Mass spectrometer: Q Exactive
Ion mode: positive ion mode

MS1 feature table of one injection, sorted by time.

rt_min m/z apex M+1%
4.74 770.562 8.2e4 -
4.76 540.137 2.1e5 -
4.76 207.069 2.0e5 -
4.76 436.108 1.7e5 -
4.76 260.076 1.2e5 -
4.76 139.059 5.7e4 -
4.78 218.102 1.6e5 -
4.78 348.092 1.4e5 -
4.78 114.091 1.1e5 -
4.78 393.083 8.8e4 -
4.78 379.086 7.9e4 -
4.78 451.123 7.9e4 -
4.81 558.145 3.4e5 -
4.81 220.081 1.7e5 -
4.81 632.183 1.6e5 -
4.81 460.087 1.2e5 -
4.81 616.151 9.7e4 -
4.81 143.034 8.0e4 -
4.81 237.169 6.8e4 -
4.83 600.157 2.6e5 -
4.83 103.039 1.9e5 -
4.83 223.092 1.1e5 -
4.83 85.028 1.0e5 -
4.83 557.150 8.7e4 -
4.83 204.050 7.7e4 -
4.83 408.113 7.5e4 -
4.83 318.081 7.1e4 -
4.86 118.066 2.4e5 -
4.86 200.176 1.5e5 -
4.86 228.048 1.2e5 -
4.86 137.046 1.1e5 -
4.86 524.140 1.1e5 -
4.86 217.071 7.2e4 -
4.86 114.055 6.5e4 -
4.86 222.061 6.4e4 -
4.88 449.049 2.1e5 -
4.88 343.063 1.1e5 -
4.88 187.108 1.0e5 -
4.88 190.071 9.5e4 -
4.88 394.097 7.7e4 -
